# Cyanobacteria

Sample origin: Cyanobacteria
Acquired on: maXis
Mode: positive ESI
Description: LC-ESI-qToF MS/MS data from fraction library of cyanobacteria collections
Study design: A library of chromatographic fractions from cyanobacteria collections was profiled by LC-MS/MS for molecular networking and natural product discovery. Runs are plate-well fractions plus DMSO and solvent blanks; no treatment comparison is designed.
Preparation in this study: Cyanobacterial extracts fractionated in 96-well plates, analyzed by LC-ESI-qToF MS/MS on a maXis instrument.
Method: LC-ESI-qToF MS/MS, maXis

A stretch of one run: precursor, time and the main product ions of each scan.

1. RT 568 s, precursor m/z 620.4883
156.9818, int 422 | 210.0941, int 349 | 211.1163, int 398 | 213.1652, int 317 | 214.9935, int 357 |
221.1521, int 317 | 226.9448, int 341 | 254.1385, int 365 | 305.0272, int 349 | 430.9205, int 325 |
449.1446, int 301 | 549.7677, int 317 | 551.8738, int 301 | 596.2838, int 349 | 617.4373, int 333 |
617.9282, int 999 | 618.3932, int 317 | 618.4422, int 788

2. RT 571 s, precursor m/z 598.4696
102.0669, int 304 | 135.0526, int 406 | 158.9651, int 336 | 173.0756, int 344 | 192.1519, int 320 |
220.1061, int 351 | 226.9525, int 999 | 308.8971, int 328 | 312.2915, int 382 | 421.1156, int 406 |
461.2820, int 359 | 503.3269, int 453 | 532.3800, int 421 | 558.4002, int 351 | 582.2051, int 351 |
586.9100, int 507 | 588.4102, int 344 | 596.6196, int 344

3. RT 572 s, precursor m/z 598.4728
75.0564, int 562 | 132.9383, int 625 | 196.1193, int 542 | 237.1409, int 500 | 246.8348, int 510 |
309.2787, int 552 | 338.9164, int 500 | 462.8693, int 489 | 467.3794, int 469 | 550.7537, int 479 |
562.3777, int 656 | 566.8962, int 469 | 577.3333, int 479 | 583.4547, int 489 | 595.9232, int 896 |
596.3415, int 635 | 596.4240, int 833 | 596.9265, int 999

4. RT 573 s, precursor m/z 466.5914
158.9630, int 911 | 165.0307, int 929 | 184.8910, int 666 | 203.1846, int 683 | 205.0210, int 736 |
210.0862, int 999 | 242.9182, int 788 | 312.6898, int 736 | 330.9133, int 701 | 339.2650, int 701 |
341.1110, int 788 | 367.1489, int 894 | 369.2488, int 666 | 381.0297, int 788 | 385.1798, int 771 |
447.3684, int 718 | 462.5533, int 648 | 464.2795, int 736

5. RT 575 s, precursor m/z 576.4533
140.1412, int 268 | 177.1126, int 244 | 185.1107, int 341 | 189.1636, int 298 | 226.9521, int 292 |
255.2085, int 305 | 403.3032, int 292 | 423.8210, int 371 | 442.8690, int 274 | 464.7953, int 256 |
466.7534, int 268 | 505.3402, int 286 | 551.7088, int 292 | 573.3258, int 292 | 573.3412, int 250 |
573.9134, int 457 | 574.3984, int 999 | 574.9115, int 286

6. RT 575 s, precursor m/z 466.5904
136.0726, int 736 | 202.9498, int 539 | 213.1490, int 526 | 226.9521, int 565 | 240.8793, int 999 |
247.0609, int 578 | 303.7897, int 552 | 314.8546, int 500 | 332.1822, int 578 | 335.6764, int 539 |
340.9391, int 526 | 397.0778, int 460 | 463.3036, int 631

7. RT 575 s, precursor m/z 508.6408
90.9780, int 735 | 300.0040, int 698 | 306.8980, int 754 | 345.2365, int 735 | 369.1426, int 716 |
370.3325, int 923 | 371.1485, int 792 | 372.1651, int 886 | 415.2625, int 773 | 416.1834, int 867 |
420.8442, int 999 | 458.3787, int 905 | 466.5428, int 829 | 468.1301, int 716 | 469.1725, int 735 |
471.7966, int 716 | 506.3561, int 773 | 506.5441, int 698

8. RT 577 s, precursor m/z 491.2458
219.1346, int 810 | 220.9291, int 637 | 288.9192, int 603 | 305.1792, int 637 | 318.1688, int 672 |
357.1526, int 534 | 360.8943, int 775 | 363.7804, int 620 | 381.2762, int 620 | 407.1855, int 982 |
488.3245, int 999 | 488.4300, int 775 | 489.2483, int 603 | 489.2894, int 655

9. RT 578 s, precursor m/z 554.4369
123.1180, int 602 | 137.0099, int 494 | 161.0907, int 451 | 177.1157, int 484 | 199.1134, int 484 |
226.9736, int 537 | 231.1959, int 516 | 232.1347, int 634 | 283.2612, int 505 | 314.7459, int 709 |
417.2485, int 537 | 439.7103, int 451 | 462.8722, int 505 | 483.2590, int 494 | 507.5758, int 505 |
508.5400, int 441 | 542.9029, int 559 | 551.6301, int 999

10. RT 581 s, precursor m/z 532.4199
177.0839, int 510 | 177.1150, int 400 | 226.9467, int 400 | 235.1335, int 440 | 236.1445, int 470 |
262.8563, int 380 | 306.8360, int 420 | 316.9420, int 460 | 329.0931, int 460 | 349.2677, int 520 |
395.2253, int 999 | 465.2199, int 450 | 466.9265, int 480 | 477.3460, int 400 | 493.5267, int 470 |
521.8677, int 380 | 529.5596, int 400 | 530.7049, int 549

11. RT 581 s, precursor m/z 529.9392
158.9613, int 962 | 177.1173, int 924 | 249.1394, int 754 | 279.0907, int 697 | 312.2411, int 773 |
329.2397, int 773 | 331.0199, int 848 | 336.2570, int 754 | 395.2253, int 905 | 465.2297, int 754 |
486.9052, int 999 | 498.8942, int 660 | 521.3700, int 924 | 526.5327, int 754 | 527.3793, int 490

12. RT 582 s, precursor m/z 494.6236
123.0188, int 758 | 158.9639, int 741 | 187.0819, int 706 | 199.0631, int 724 | 211.9111, int 793 |
220.9323, int 775 | 226.9497, int 999 | 229.1042, int 741 | 242.2811, int 879 | 243.2918, int 758 |
270.3170, int 913 | 276.3288, int 758 | 316.1881, int 758 | 364.7871, int 810 | 370.1384, int 706 |
381.8090, int 741 | 471.0507, int 827 | 478.3120, int 758

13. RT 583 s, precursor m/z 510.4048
140.9579, int 97 | 156.1840, int 89 | 166.0839, int 103 | 226.9503, int 93 | 233.1365, int 111 |
299.2060, int 97 | 306.8951, int 95 | 360.2712, int 95 | 365.7455, int 91 | 371.1548, int 162 |
374.2305, int 97 | 477.3639, int 105 | 499.3613, int 99 | 499.8463, int 91 | 500.3536, int 97 |
507.8073, int 160 | 508.5817, int 999 | 508.6978, int 123

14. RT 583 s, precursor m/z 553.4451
217.0837, int 269 | 236.1356, int 328 | 257.3181, int 282 | 264.2650, int 256 | 298.0163, int 309 |
352.9293, int 276 | 388.2395, int 335 | 463.3224, int 243 | 465.3461, int 328 | 482.3153, int 289 |
507.1506, int 269 | 511.4840, int 250 | 527.5291, int 322 | 536.5060, int 243 | 550.2955, int 342 |
550.6275, int 624 | 551.5060, int 263 | 551.6307, int 999

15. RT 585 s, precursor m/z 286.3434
119.8633, int 547 | 133.1067, int 547 | 150.1411, int 670 | 196.7731, int 520 | 201.1853, int 589 |
209.9372, int 575 | 220.9409, int 999 | 268.3059, int 383 | 284.2999, int 930

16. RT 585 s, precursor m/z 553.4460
117.9561, int 153 | 216.9311, int 161 | 226.9548, int 153 | 256.2687, int 211 | 297.1338, int 168 |
336.2570, int 192 | 374.9078, int 164 | 441.2930, int 157 | 488.3331, int 219 | 493.1730, int 164 |
498.9030, int 157 | 518.8311, int 172 | 522.2950, int 227 | 527.9969, int 153 | 543.3945, int 153 |
550.6266, int 999 | 551.3255, int 302 | 551.6326, int 302

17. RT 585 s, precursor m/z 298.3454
163.0056, int 465 | 184.8892, int 999 | 233.8919, int 581 | 239.2336, int 407 | 240.8922, int 558 |
257.2395, int 442 | 258.2697, int 325 | 258.8873, int 407 | 281.2054, int 442 | 281.2421, int 488 |
286.6907, int 779 | 296.1194, int 465

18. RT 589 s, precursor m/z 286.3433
137.1104, int 299 | 184.8842, int 299 | 187.0767, int 285 | 220.9296, int 381 | 228.9238, int 258 |
243.8853, int 279 | 261.8940, int 204 | 284.2999, int 258 | 284.3212, int 999

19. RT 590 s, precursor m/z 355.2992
133.1253, int 593 | 220.9310, int 562 | 221.1307, int 671 | 254.2538, int 593 | 272.7619, int 811 |
277.2792, int 718 | 284.8413, int 687 | 288.9176, int 546 | 312.8749, int 577 | 313.2059, int 562 |
331.3012, int 625 | 353.2362, int 999 | 353.2644, int 609

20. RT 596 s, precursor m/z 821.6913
144.0196, int 413 | 157.1206, int 490 | 181.1319, int 509 | 188.1069, int 490 | 219.1144, int 432 |
226.9512, int 999 | 289.9958, int 509 | 423.2824, int 452 | 436.2301, int 432 | 479.8151, int 423 |
570.6357, int 423 | 685.4547, int 490 | 721.3847, int 480 | 731.1279, int 432 | 773.5352, int 423 |
786.0537, int 519 | 790.2768, int 432 | 819.1301, int 500

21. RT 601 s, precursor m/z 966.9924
140.9675, int 53 | 226.9538, int 247 | 294.9433, int 53 | 312.3084, int 57 | 336.9220, int 50 |
362.9279, int 56 | 391.2290, int 57 | 411.4816, int 51 | 494.5648, int 999 | 495.2971, int 208 |
495.5648, int 190 | 496.3038, int 111 | 496.5692, int 91 | 497.5744, int 70 | 538.5546, int 60 |
557.8647, int 53 | 820.7592, int 67 | 863.8415, int 55

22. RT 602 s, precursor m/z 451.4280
121.0996, int 63 | 147.1235, int 72 | 152.0784, int 64 | 323.2145, int 55 | 343.2293, int 63 |
409.1395, int 74 | 413.2662, int 999 | 414.2654, int 152

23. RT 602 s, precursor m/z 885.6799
165.0904, int 91 | 200.9513, int 82 | 226.9556, int 83 | 324.2205, int 80 | 341.1497, int 77 |
380.2515, int 89 | 388.8983, int 79 | 413.2678, int 267 | 414.2731, int 176 | 470.2823, int 83 |
494.5663, int 999 | 495.2957, int 352 | 495.5681, int 223 | 496.3173, int 88 | 687.4452, int 79 |
701.9986, int 77 | 788.4030, int 94 | 882.6058, int 86

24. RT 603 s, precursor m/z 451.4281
202.0473, int 281 | 203.1152, int 379 | 214.2522, int 242 | 270.3124, int 261 | 307.1826, int 281 |
314.8487, int 274 | 322.1210, int 261 | 355.2620, int 307 | 359.1882, int 314 | 362.2038, int 366 |
381.2534, int 274 | 381.2922, int 242 | 413.2684, int 999 | 414.2661, int 274 | 427.1964, int 333 |
449.2555, int 235 | 449.3471, int 261

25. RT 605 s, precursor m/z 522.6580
184.8676, int 500 | 184.8880, int 794 | 185.8835, int 431 | 231.1355, int 522 | 251.9235, int 443 |
252.8805, int 465 | 270.3145, int 999 | 298.3287, int 477 | 308.9029, int 545 | 320.8622, int 477 |
388.8471, int 431 | 395.2294, int 454 | 437.5185, int 431 | 443.1427, int 511 | 469.0143, int 602 |
485.3129, int 500 | 519.3300, int 556 | 520.5799, int 488

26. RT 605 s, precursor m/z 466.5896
177.9880, int 730 | 226.9527, int 999 | 230.1202, int 698 | 320.8542, int 603 | 331.2517, int 650 |
350.8351, int 603 | 365.1518, int 634 | 383.0111, int 571 | 392.1736, int 682 | 399.2029, int 650 |
430.7980, int 936 | 463.6775, int 936

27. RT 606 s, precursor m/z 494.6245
189.0847, int 184 | 221.1451, int 253 | 226.9514, int 737 | 242.2848, int 999 | 270.3101, int 322 |
271.3137, int 232 | 276.1136, int 189 | 282.8830, int 202 | 288.9197, int 253 | 306.9441, int 202 |
330.4011, int 257 | 345.4148, int 202 | 394.4662, int 197 | 427.2782, int 189 | 430.9115, int 189 |
490.3007, int 322 | 491.0456, int 219 | 492.3737, int 249

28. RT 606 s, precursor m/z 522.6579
184.8848, int 794 | 185.8862, int 903 | 213.0915, int 494 | 249.0734, int 566 | 252.8704, int 963 |
268.3006, int 590 | 270.3121, int 530 | 271.3182, int 879 | 283.2579, int 518 | 283.3216, int 542 |
388.8554, int 999 | 393.4591, int 530 | 440.1068, int 614 | 519.3436, int 505 | 519.8243, int 482 |
520.3930, int 542 | 520.5855, int 867 | 520.8092, int 530

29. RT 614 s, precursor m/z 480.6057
112.0989, int 678 | 133.0840, int 999 | 196.2325, int 767 | 226.9522, int 785 | 228.2711, int 785 |
256.9578, int 696 | 292.9444, int 678 | 329.3105, int 660 | 339.1575, int 660 | 343.8973, int 963 |
351.2273, int 660 | 374.0116, int 821 | 384.2357, int 660 | 414.2756, int 856 | 446.2696, int 821 |
462.8049, int 963 | 478.2866, int 785 | 478.4998, int 678

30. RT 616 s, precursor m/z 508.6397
162.9093, int 901 | 176.0108, int 672 | 203.0299, int 803 | 244.1959, int 999 | 256.3014, int 492 |
306.9021, int 557 | 308.8862, int 622 | 339.2854, int 737 | 371.1589, int 672 | 374.8814, int 803 |
439.1457, int 770 | 453.7868, int 836 | 463.1598, int 737 | 465.3806, int 590 | 493.5627, int 590 |
506.5635, int 672 | 506.6535, int 688

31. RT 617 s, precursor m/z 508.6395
149.1262, int 441 | 226.9506, int 999 | 227.9521, int 453 | 270.3155, int 488 | 293.1755, int 546 |
304.9743, int 500 | 306.8967, int 976 | 307.8897, int 546 | 308.9065, int 523 | 313.0188, int 500 |
321.6567, int 569 | 333.3083, int 453 | 449.2709, int 592 | 469.7731, int 650 | 490.5301, int 557 |
492.5417, int 488 | 505.3286, int 534 | 506.5578, int 813

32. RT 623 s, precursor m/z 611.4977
131.1620, int 535 | 133.0901, int 642 | 157.0647, int 666 | 175.1319, int 535 | 185.1320, int 535 |
200.9559, int 559 | 226.9727, int 571 | 243.1758, int 535 | 266.9714, int 559 | 329.2434, int 559 |
333.1942, int 547 | 405.9161, int 630 | 413.7790, int 594 | 442.8685, int 559 | 472.8948, int 999 |
600.4137, int 618 | 600.9453, int 832 | 609.3790, int 559

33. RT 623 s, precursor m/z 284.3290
126.9644, int 690 | 200.9785, int 944 | 243.0951, int 763 | 243.8824, int 999 | 247.1704, int 599 |
247.2450, int 654 | 259.2097, int 909 | 265.2511, int 708 | 266.2567, int 890 | 282.2811, int 817

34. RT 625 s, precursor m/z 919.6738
106.9503, int 504 | 226.9510, int 999 | 270.0214, int 408 | 294.9382, int 400 | 306.8890, int 400 |
339.2232, int 625 | 385.2395, int 408 | 388.8460, int 773 | 494.5526, int 521 | 503.2545, int 417 |
520.2310, int 460 | 535.2755, int 539 | 566.9799, int 408 | 567.8568, int 408 | 622.2903, int 643 |
790.0021, int 625 | 836.5939, int 452 | 850.0798, int 443

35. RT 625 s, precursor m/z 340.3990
178.1669, int 289 | 184.8848, int 355 | 193.1955, int 250 | 213.0459, int 263 | 216.9290, int 473 |
231.1121, int 315 | 262.1479, int 230 | 277.1668, int 230 | 298.3087, int 250 | 301.8573, int 204 |
303.2434, int 250 | 338.3346, int 999 | 338.4101, int 296

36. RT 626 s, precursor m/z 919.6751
221.9748, int 654 | 226.9482, int 999 | 362.9274, int 913 | 363.2489, int 604 | 379.9184, int 629 |
430.9045, int 888 | 448.2314, int 629 | 478.2495, int 666 | 492.2557, int 604 | 494.5622, int 716 |
544.6461, int 580 | 550.8582, int 728 | 574.2651, int 580 | 578.2839, int 629 | 592.3044, int 617 |
592.7985, int 604 | 604.2640, int 592 | 702.9076, int 629

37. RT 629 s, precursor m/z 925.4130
158.9617, int 97 | 217.1105, int 84 | 226.9495, int 123 | 231.1572, int 94 | 260.9086, int 90 |
291.2166, int 99 | 362.9350, int 130 | 487.2601, int 99 | 494.5633, int 132 | 498.8943, int 90 |
516.9601, int 83 | 542.9436, int 83 | 552.8359, int 84 | 620.3181, int 88 | 787.8436, int 83 |
922.0056, int 999 | 923.0057, int 301 | 923.1122, int 107

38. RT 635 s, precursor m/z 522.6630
184.8910, int 621 | 217.1255, int 420 | 224.2370, int 428 | 226.9476, int 554 | 235.1344, int 361 |
241.2793, int 453 | 252.8772, int 495 | 255.2926, int 411 | 270.3130, int 999 | 299.1100, int 411 |
320.9652, int 495 | 357.7642, int 470 | 388.8474, int 378 | 390.0804, int 403 | 488.3463, int 647 |
518.8083, int 386 | 520.5913, int 437 | 520.8226, int 353

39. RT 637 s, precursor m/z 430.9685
158.9628, int 309 | 177.1114, int 58 | 184.8861, int 62 | 204.0326, int 61 | 226.9500, int 999 |
227.9545, int 129 | 247.0185, int 61 | 293.1317, int 74 | 311.3001, int 86 | 312.2909, int 63 |
320.8536, int 66 | 362.9241, int 55 | 364.2173, int 75 | 365.3156, int 46

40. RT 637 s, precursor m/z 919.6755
226.9503, int 999 | 362.9232, int 523 | 378.9063, int 555 | 477.2672, int 595 | 491.2545, int 468 |
503.2496, int 460 | 506.2661, int 555 | 516.2145, int 484 | 518.2357, int 500 | 519.2337, int 476 |
519.2698, int 539 | 537.2444, int 626 | 563.2637, int 539 | 564.2780, int 841 | 578.2842, int 610 |
622.2729, int 769 | 714.8362, int 610 | 901.5438, int 555

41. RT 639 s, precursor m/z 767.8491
158.9651, int 158 | 219.1619, int 101 | 226.9507, int 999 | 349.1974, int 77 | 362.9250, int 133 |
388.8633, int 83 | 430.9166, int 318 | 494.5523, int 118 | 498.9012, int 160 | 566.8868, int 97 |
607.9421, int 80 | 616.3752, int 96 | 634.8763, int 392 | 655.9421, int 78 | 745.1636, int 78 |
765.4963, int 86 | 765.6547, int 192 | 765.8695, int 97

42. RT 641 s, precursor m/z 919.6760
158.9662, int 275 | 226.9518, int 999 | 310.1569, int 270 | 423.8798, int 270 | 448.2369, int 339 |
493.2793, int 279 | 503.2548, int 275 | 507.2700, int 564 | 518.2329, int 559 | 520.3688, int 279 |
535.2296, int 490 | 563.2733, int 307 | 564.2671, int 376 | 578.2786, int 692 | 604.2709, int 316 |
622.2800, int 646 | 789.9941, int 444 | 917.6469, int 353

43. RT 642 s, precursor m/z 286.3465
125.0941, int 194 | 215.1977, int 204 | 220.8799, int 264 | 243.8778, int 217 | 244.1375, int 171 |
244.1686, int 273 | 257.2461, int 134 | 258.2451, int 213 | 259.2021, int 180 | 268.2950, int 190 |
275.2621, int 241 | 284.2938, int 999 | 284.3283, int 227

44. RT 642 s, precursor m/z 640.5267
214.1481, int 233 | 226.9529, int 999 | 235.2382, int 203 | 243.1777, int 194 | 281.1862, int 211 |
336.9257, int 233 | 363.1474, int 207 | 367.1892, int 207 | 372.1664, int 194 | 447.7117, int 215 |
476.3119, int 233 | 561.4099, int 198 | 607.4089, int 203 | 620.9089, int 207 | 637.7401, int 241 |
637.9554, int 336 | 638.6089, int 237 | 638.9724, int 207

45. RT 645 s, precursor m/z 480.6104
123.0904, int 716 | 173.1538, int 716 | 219.9021, int 626 | 226.9537, int 536 | 252.8822, int 567 |
293.1864, int 656 | 305.9312, int 730 | 346.3849, int 611 | 371.1538, int 895 | 378.3412, int 775 |
412.9962, int 551 | 434.9586, int 968 | 441.3054, int 999 | 442.2950, int 551 | 445.3655, int 536 |
478.2159, int 864 | 478.4205, int 596 | 478.9546, int 716

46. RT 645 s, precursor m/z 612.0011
62.9173, int 518 | 103.0763, int 645 | 129.9904, int 721 | 184.8903, int 556 | 200.9537, int 594 |
226.9512, int 885 | 242.9203, int 531 | 282.3185, int 544 | 306.8891, int 999 | 362.9236, int 493 |
425.1342, int 493 | 473.8313, int 518 | 501.3549, int 556 | 576.3856, int 569 | 577.3700, int 582 |
592.8047, int 531 | 609.1304, int 594 | 609.4096, int 657

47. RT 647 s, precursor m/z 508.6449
191.0306, int 355 | 203.1129, int 420 | 226.9574, int 411 | 254.2897, int 373 | 302.1426, int 373 |
311.9220, int 411 | 339.7109, int 383 | 360.0298, int 429 | 371.1552, int 999 | 372.1582, int 420 |
439.1476, int 364 | 441.1279, int 392 | 441.3034, int 402 | 464.9896, int 439 | 472.8054, int 439 |
493.5576, int 625 | 506.5005, int 364 | 506.5602, int 635

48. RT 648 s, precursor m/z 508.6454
76.0368, int 543 | 158.9636, int 530 | 185.0905, int 530 | 225.0990, int 518 | 256.3040, int 641 |
262.1351, int 543 | 268.2917, int 604 | 276.1608, int 530 | 296.9872, int 555 | 299.0688, int 518 |
306.8902, int 592 | 352.7913, int 543 | 357.1436, int 555 | 362.9390, int 715 | 371.1642, int 728 |
372.1536, int 555 | 441.2976, int 851 | 506.5540, int 999

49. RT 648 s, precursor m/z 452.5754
121.9649, int 767 | 131.0862, int 731 | 133.0849, int 624 | 178.9872, int 820 | 180.9907, int 713 |
190.9729, int 642 | 241.7742, int 945 | 310.3356, int 803 | 313.1637, int 910 | 339.3919, int 999 |
342.7764, int 820 | 386.9507, int 803 | 397.7059, int 785 | 436.4955, int 678 | 450.3217, int 660

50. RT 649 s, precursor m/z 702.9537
123.0376, int 91 | 158.9632, int 121 | 167.0738, int 89 | 226.9505, int 999 | 263.1641, int 92 |
329.1881, int 91 | 346.7114, int 94 | 362.9284, int 363 | 430.9147, int 903 | 431.9185, int 217 |
489.2798, int 89 | 498.9028, int 352 | 566.8937, int 181 | 625.6390, int 101 | 634.8726, int 97 |
653.5507, int 94 | 669.4731, int 94 | 701.4081, int 113

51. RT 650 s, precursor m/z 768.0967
158.9631, int 191 | 226.9524, int 999 | 294.9417, int 142 | 362.9239, int 142 | 383.2574, int 122 |
430.9135, int 450 | 498.9005, int 285 | 499.9310, int 145 | 533.3491, int 113 | 566.8851, int 205 |
578.0452, int 122 | 634.8757, int 163 | 702.8618, int 237 | 750.5032, int 113 | 750.7440, int 128 |
751.0046, int 113 | 765.4863, int 113 | 766.5120, int 180

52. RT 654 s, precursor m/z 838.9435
158.9619, int 147 | 193.1407, int 99 | 226.9501, int 999 | 234.0136, int 108 | 263.1288, int 110 |
281.8579, int 108 | 362.9238, int 135 | 364.9364, int 99 | 374.2469, int 104 | 387.9229, int 108 |
430.9135, int 249 | 495.5810, int 100 | 498.8946, int 205 | 533.3403, int 99 | 566.8851, int 566 |
613.8800, int 100 | 634.8685, int 224 | 702.8683, int 139

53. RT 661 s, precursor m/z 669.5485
97.0602, int 117 | 158.9658, int 100 | 173.1574, int 132 | 226.9509, int 999 | 283.2663, int 108 |
362.9247, int 365 | 430.9058, int 234 | 498.9083, int 132 | 505.6650, int 132 | 572.3483, int 106 |
634.8588, int 102 | 654.8290, int 119 | 659.4860, int 106 | 666.0017, int 127 | 666.7876, int 104 |
667.1964, int 113 | 667.6305, int 138 | 667.7744, int 113

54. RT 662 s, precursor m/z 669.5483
158.9628, int 419 | 226.9525, int 999 | 228.9551, int 216 | 252.1624, int 229 | 362.9250, int 537 |
363.9342, int 233 | 430.9096, int 246 | 532.3578, int 233 | 537.9181, int 258 | 627.9328, int 229 |
640.4417, int 360 | 645.7516, int 224 | 652.1891, int 258 | 655.2109, int 279 | 655.4300, int 241 |
666.8081, int 288 | 666.9867, int 275 | 667.4107, int 233

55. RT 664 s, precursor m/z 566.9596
90.9757, int 93 | 135.0526, int 97 | 158.9651, int 449 | 184.8897, int 105 | 193.0053, int 107 |
226.9497, int 999 | 227.9535, int 97 | 227.9896, int 133 | 228.9550, int 114 | 294.9351, int 348 |
333.2043, int 95 | 340.3722, int 107 | 358.3600, int 93 | 362.9257, int 767 | 364.9402, int 103 |
430.9097, int 590 | 565.3102, int 107 | 565.3433, int 122

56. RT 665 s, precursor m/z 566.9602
158.9626, int 373 | 184.8906, int 85 | 226.9514, int 999 | 227.9533, int 108 | 246.2253, int 87 |
293.9983, int 87 | 294.9396, int 215 | 296.9980, int 108 | 325.3224, int 97 | 362.9276, int 914 |
363.9248, int 87 | 364.9251, int 170 | 408.4523, int 99 | 430.9099, int 699 | 520.6056, int 91 |
534.3376, int 104 | 563.5229, int 147 | 564.6518, int 133

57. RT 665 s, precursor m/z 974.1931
146.9655, int 85 | 158.9649, int 112 | 159.9677, int 79 | 226.9520, int 500 | 362.9256, int 325 |
395.9150, int 82 | 430.9238, int 280 | 438.4980, int 105 | 494.5636, int 999 | 495.5698, int 477 |
525.8123, int 82 | 566.8873, int 97 | 812.8558, int 79 | 838.8413, int 313 | 839.8465, int 102 |
893.8214, int 80 | 906.8372, int 179 | 915.6964, int 85

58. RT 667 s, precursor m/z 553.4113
158.9651, int 28 | 200.9552, int 40 | 226.9528, int 45 | 279.1916, int 32 | 362.9243, int 39 |
385.1466, int 42 | 441.2156, int 155 | 442.2166, int 45 | 477.8511, int 29 | 497.2792, int 999 |
497.9220, int 28 | 498.2796, int 324 | 499.2839, int 58 | 515.2928, int 29 | 542.0045, int 31 |
550.6242, int 142 | 551.3652, int 55 | 551.6266, int 150

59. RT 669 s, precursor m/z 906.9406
111.9356, int 119 | 158.9626, int 182 | 210.1029, int 97 | 226.9516, int 999 | 346.7299, int 101 |
352.7986, int 103 | 362.9227, int 200 | 383.3898, int 112 | 430.9188, int 101 | 490.5305, int 101 |
498.8895, int 138 | 499.9709, int 103 | 634.8735, int 191 | 635.4116, int 101 | 702.8632, int 222 |
703.8640, int 149 | 750.9011, int 123 | 770.8519, int 382

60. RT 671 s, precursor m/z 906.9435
158.9643, int 76 | 164.1493, int 85 | 200.9578, int 82 | 226.9517, int 999 | 227.9602, int 99 |
265.9600, int 111 | 294.9474, int 239 | 362.9223, int 193 | 362.9958, int 84 | 430.9082, int 184 |
498.8977, int 157 | 566.8967, int 179 | 634.8752, int 189 | 635.8826, int 97 | 702.8657, int 157 |
770.8556, int 154 | 838.8286, int 137 | 904.5901, int 99

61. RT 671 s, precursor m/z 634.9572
90.9795, int 96 | 158.9631, int 396 | 187.0719, int 100 | 200.9550, int 96 | 226.9509, int 670 |
243.9371, int 90 | 259.1188, int 90 | 362.9248, int 999 | 363.9339, int 161 | 430.9160, int 574 |
431.9236, int 96 | 498.8987, int 192 | 600.4352, int 104 | 605.3844, int 120 | 631.4452, int 131 |
632.1221, int 215 | 633.1100, int 125 | 633.4125, int 129

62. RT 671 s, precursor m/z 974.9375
158.9590, int 203 | 199.9718, int 104 | 226.9527, int 362 | 294.9368, int 159 | 362.9261, int 398 |
393.4398, int 142 | 430.9149, int 425 | 431.9200, int 146 | 480.5182, int 112 | 494.5647, int 999 |
495.5667, int 438 | 496.5726, int 188 | 498.9014, int 197 | 566.8947, int 148 | 702.8696, int 180 |
704.8521, int 144 | 838.8386, int 260 | 932.2123, int 133

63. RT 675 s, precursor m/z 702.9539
158.9626, int 247 | 226.9508, int 999 | 301.2057, int 113 | 362.9286, int 618 | 430.9135, int 945 |
431.9603, int 113 | 432.7782, int 113 | 498.8962, int 319 | 566.8906, int 290 | 669.4556, int 117 |
669.9714, int 280 | 688.7147, int 278 | 689.2231, int 132 | 692.8584, int 111 | 698.9788, int 227 |
699.9782, int 140 | 700.4824, int 122 | 701.3850, int 136

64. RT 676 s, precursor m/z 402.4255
130.9949, int 305 | 132.0800, int 286 | 133.0892, int 305 | 150.0932, int 999 | 151.0992, int 223 |
200.9518, int 235 | 226.9503, int 229 | 233.1125, int 293 | 263.8998, int 299 | 269.1393, int 274 |
375.6826, int 318 | 387.2868, int 261 | 399.2145, int 331 | 399.2856, int 248 | 399.7037, int 318 |
400.3134, int 235

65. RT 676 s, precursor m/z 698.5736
131.1087, int 108 | 158.9702, int 104 | 161.1067, int 110 | 197.9675, int 108 | 198.9598, int 113 |
226.9498, int 999 | 264.2652, int 135 | 277.1797, int 108 | 336.9763, int 104 | 362.9241, int 239 |
430.9115, int 546 | 439.1927, int 110 | 566.8900, int 358 | 634.8916, int 188 | 648.9076, int 108 |
684.0402, int 106 | 694.9598, int 106 | 696.6556, int 305

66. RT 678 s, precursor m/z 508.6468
155.1048, int 371 | 158.9670, int 325 | 173.2242, int 340 | 192.0822, int 303 | 226.9538, int 688 |
266.1444, int 303 | 284.2939, int 378 | 309.2808, int 363 | 371.1640, int 447 | 373.1759, int 303 |
420.6855, int 310 | 439.1524, int 492 | 469.3248, int 688 | 471.8098, int 340 | 479.8786, int 348 |
492.5537, int 386 | 506.3020, int 318 | 506.5724, int 999

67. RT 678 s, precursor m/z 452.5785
157.0512, int 836 | 158.9696, int 795 | 193.1509, int 775 | 197.9730, int 754 | 227.8083, int 795 |
228.2740, int 815 | 229.8490, int 754 | 261.0179, int 713 | 315.1804, int 999 | 337.8534, int 877 |
362.9154, int 734 | 415.3116, int 857 | 429.2912, int 857 | 449.2784, int 959 | 450.2447, int 754

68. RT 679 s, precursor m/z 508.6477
197.7658, int 409 | 226.9561, int 999 | 246.0994, int 490 | 270.3188, int 445 | 271.3208, int 354 |
284.3240, int 418 | 306.8848, int 354 | 371.0839, int 472 | 371.1609, int 890 | 372.2500, int 418 |
395.4028, int 427 | 423.1294, int 454 | 439.1512, int 654 | 444.8733, int 363 | 458.0040, int 427 |
469.3294, int 500 | 505.3097, int 436 | 506.5601, int 581

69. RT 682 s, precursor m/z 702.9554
158.9639, int 679 | 226.9530, int 999 | 227.9533, int 133 | 228.1568, int 105 | 294.9377, int 225 |
362.9246, int 416 | 430.9136, int 990 | 431.9193, int 192 | 498.9022, int 183 | 566.8859, int 229 |
669.4700, int 135 | 678.4673, int 105 | 698.9886, int 711 | 699.4946, int 726 | 699.5984, int 135 |
699.9878, int 393 | 700.4936, int 146 | 701.4239, int 144

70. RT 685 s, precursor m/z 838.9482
157.1212, int 95 | 158.9611, int 179 | 217.1019, int 98 | 226.9515, int 999 | 227.9564, int 138 |
362.9219, int 248 | 430.9140, int 213 | 455.9630, int 100 | 498.9013, int 93 | 558.1638, int 89 |
566.8936, int 323 | 634.8776, int 155 | 653.1066, int 114 | 702.8718, int 111 | 770.8625, int 141 |
785.2077, int 89 | 789.1155, int 93 | 823.5510, int 97

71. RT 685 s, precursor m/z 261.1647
123.0792, int 930 | 170.9145, int 775 | 188.9871, int 637 | 190.9040, int 724 | 221.1547, int 810 |
248.1310, int 706 | 250.0422, int 603 | 259.1076, int 999 | 259.1655, int 775 | 259.2307, int 810 |
259.2947, int 930

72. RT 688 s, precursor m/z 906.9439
159.0398, int 130 | 227.0620, int 999 | 295.0734, int 260 | 363.1018, int 271 | 431.1174, int 189 |
499.1419, int 231 | 591.5450, int 132 | 635.1804, int 321 | 703.2050, int 353 | 771.2284, int 185 |
825.9351, int 176 | 844.3647, int 120 | 853.9471, int 136 | 858.9839, int 136 | 885.9894, int 197 |
886.9797, int 231 | 904.0040, int 600 | 904.9998, int 485

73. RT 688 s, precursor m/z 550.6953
147.1856, int 622 | 214.2569, int 884 | 250.0525, int 671 | 278.3085, int 737 | 302.1183, int 720 |
313.3283, int 999 | 363.1020, int 786 | 377.4165, int 688 | 415.0700, int 704 | 427.4304, int 818 |
441.5180, int 753 | 464.7398, int 818 | 481.4833, int 688 | 481.5286, int 639 | 506.8202, int 704 |
524.5908, int 737 | 528.6647, int 867 | 548.5763, int 671

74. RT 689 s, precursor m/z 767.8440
157.1995, int 112 | 159.0415, int 261 | 227.0602, int 999 | 228.0598, int 150 | 295.0750, int 88 |
363.1085, int 87 | 366.9047, int 80 | 418.4793, int 97 | 431.1231, int 356 | 499.1411, int 167 |
567.1698, int 111 | 570.1531, int 88 | 635.1831, int 143 | 703.1899, int 91 | 751.3582, int 84 |
751.6318, int 86 | 764.9174, int 90 | 765.8574, int 84
